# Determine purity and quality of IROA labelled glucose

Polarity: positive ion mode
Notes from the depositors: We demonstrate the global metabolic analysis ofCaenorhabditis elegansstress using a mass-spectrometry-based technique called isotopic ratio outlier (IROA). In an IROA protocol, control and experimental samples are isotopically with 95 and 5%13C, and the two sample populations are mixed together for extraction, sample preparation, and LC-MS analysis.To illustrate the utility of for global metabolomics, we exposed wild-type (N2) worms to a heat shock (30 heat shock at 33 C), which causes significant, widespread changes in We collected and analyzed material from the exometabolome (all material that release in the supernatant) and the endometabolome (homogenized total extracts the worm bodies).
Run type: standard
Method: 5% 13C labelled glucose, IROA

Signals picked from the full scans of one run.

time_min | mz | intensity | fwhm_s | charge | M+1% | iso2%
10.23 | 110.017 | 1.4e5 | 41 | - | - | -
10.23 | 180.045 | 1.4e5 | 8 | - | - | -
10.23 | 117.074 | 1.4e5 | 3 | - | - | -
10.24 | 148.977 | 1.5e5 | 6 | - | - | -
10.24 | 181.159 | 2.6e5 | 24 | - | - | -
10.24 | 198.185 | 2.0e5 | 5 | - | - | -
10.25 | 114.559 | 1.6e5 | 20 | - | - | -
10.25 | 361.122 | 1.5e5 | 22 | - | - | -
10.26 | 261.254 | 8.0e5 | 4 | 1 | 16 | -
10.26 | 173.543 | 1.7e5 | 23 | - | - | -
10.26 | 610.184 | 1.3e5 | 3 | - | - | -
10.26 | 424.191 | 6.7e5 | 110 | - | - | -
10.27 | 163.097 | 1.5e5 | 7 | - | - | -
10.27 | 281.060 | 1.4e5 | 8 | - | - | -
10.27 | 237.226 | 1.3e5 | 17 | - | - | -
10.27 | 248.124 | 2.4e5 | 91 | - | - | -
10.27 | 102.038 | 1.7e5 | 6 | - | - | -
10.28 | 365.154 | 2.8e5 | 68 | - | - | -
10.28 | 241.177 | 2.8e5 | 30 | - | - | -
10.28 | 103.039 | 1.7e5 | 8 | - | - | -
10.28 | 88.510 | 1.4e5 | 8 | - | - | -
10.28 | 437.346 | 1.4e5 | 4 | - | - | -
10.28 | 185.023 | 1.7e5 | 224 | - | - | -
10.28 | 410.139 | 1.3e5 | 2 | - | - | -
10.29 | 102.533 | 4.6e5 | 188 | - | - | -
10.29 | 140.115 | 1.3e5 | 7 | - | - | -
10.29 | 156.552 | 1.4e5 | 8 | - | - | -
10.30 | 116.053 | 1.6e5 | 13 | - | - | -
10.30 | 73.532 | 1.5e5 | 8 | - | - | -
10.31 | 100.033 | 1.5e5 | 4 | - | - | -
10.31 | 112.520 | 1.4e5 | 3 | - | - | -
10.32 | 116.525 | 1.5e5 | 9 | - | - | -
10.32 | 279.126 | 1.4e5 | 4 | - | - | -
10.32 | 126.990 | 1.3e5 | 8 | - | - | -
10.33 | 88.510 | 1.4e5 | 4 | - | - | -
10.34 | 174.562 | 8.4e5 | 333 | - | - | -
10.34 | 124.544 | 4.2e5 | 130 | - | - | -
10.34 | 99.014 | 3.7e5 | 9 | - | - | -
10.34 | 130.522 | 2.9e5 | 28 | - | - | -
10.34 | 123.545 | 1.4e5 | 6 | - | - | -
10.34 | 440.186 | 5.3e5 | 104 | - | - | -
10.34 | 426.207 | 3.5e5 | 94 | - | - | -
10.34 | 115.039 | 1.3e5 | 11 | - | - | -
10.35 | 132.531 | 5.5e5 | 235 | - | - | -
10.35 | 181.988 | 2.0e5 | 275 | - | - | -
10.35 | 132.035 | 1.4e5 | 3 | - | - | -
10.35 | 184.486 | 1.4e5 | 5 | - | - | -
10.35 | 223.169 | 1.6e5 | 64 | - | - | -
10.36 | 155.994 | 2.6e5 | 16 | - | - | -
10.36 | 165.055 | 1.6e5 | 26 | - | - | -
10.36 | 102.023 | 1.7e5 | 10 | - | - | -
10.36 | 97.102 | 1.4e5 | 26 | - | - | -
10.37 | 84.064 | 5.8e5 | 219 | - | - | -
10.37 | 241.143 | 2.4e5 | 26 | - | - | -
10.37 | 417.110 | 3.9e5 | 117 | - | - | -
10.37 | 403.130 | 3.7e5 | 115 | - | - | -
10.37 | 276.217 | 2.2e5 | 35 | - | - | -
10.37 | 396.159 | 2.0e5 | 70 | - | - | -
10.37 | 102.038 | 1.9e5 | 2 | - | - | -
10.37 | 610.185 | 1.5e5 | 33 | - | - | -
10.37 | 152.016 | 1.5e5 | 12 | - | - | -
10.37 | 437.346 | 1.5e5 | 5 | - | - | -
10.37 | 298.097 | 1.3e5 | 6 | - | - | -
10.37 | 143.070 | 1.3e5 | 8 | - | - | -
10.38 | 220.199 | 2.6e5 | 37 | - | - | -
10.38 | 419.125 | 2.5e5 | 94 | - | - | -
10.38 | 112.112 | 1.8e5 | 235 | - | - | -
10.38 | 214.180 | 1.4e5 | 3 | - | - | -
10.40 | 146.063 | 2.8e5 | 14 | - | - | -
10.40 | 223.115 | 1.8e5 | 5 | - | - | -
10.40 | 125.108 | 1.5e5 | 10 | - | - | -
10.40 | 193.100 | 1.3e5 | 4 | - | - | -
10.40 | 152.115 | 1.3e5 | 4 | - | - | -
10.40 | 195.102 | 1.3e5 | 3 | - | - | -
10.41 | 90.009 | 1.5e5 | 11 | - | - | -
10.42 | 87.081 | 1.9e5 | 43 | - | - | -
10.42 | 181.122 | 4.4e5 | 33 | - | - | -
10.42 | 183.174 | 3.3e5 | 150 | - | - | -
10.42 | 151.148 | 1.4e5 | 19 | - | - | -
10.42 | 194.111 | 1.4e5 | 5 | - | - | -
10.42 | 239.105 | 1.3e5 | 5 | - | - | -
10.42 | 88.510 | 1.3e5 | 2 | - | - | -
10.43 | 363.138 | 4.9e5 | 81 | - | - | -
10.43 | 214.106 | 3.7e5 | 17 | - | - | -
10.43 | 258.160 | 3.2e5 | 15 | - | - | -
10.43 | 110.024 | 1.7e5 | 6 | - | - | -
10.43 | 176.073 | 1.5e5 | 6 | - | - | -
10.43 | 205.090 | 1.5e5 | 7 | - | - | -
10.43 | 684.203 | 1.3e5 | 5 | - | - | -
10.44 | 235.084 | 1.7e5 | 10 | - | - | -
10.45 | 126.990 | 1.3e5 | 4 | - | - | -
10.46 | 217.159 | 1.5e5 | 15 | - | - | -
10.47 | 229.199 | 7.0e5 | 26 | - | - | -
10.47 | 95.044 | 3.9e5 | 62 | - | - | -
10.47 | 229.180 | 1.5e5 | 24 | - | - | -
10.47 | 200.972 | 1.4e5 | 5 | - | - | -
10.47 | 124.039 | 1.4e5 | 7 | - | - | -
10.47 | 103.039 | 1.5e5 | 6 | - | - | -
10.47 | 109.524 | 1.4e5 | 8 | - | - | -
10.47 | 115.039 | 1.4e5 | 3 | - | - | -
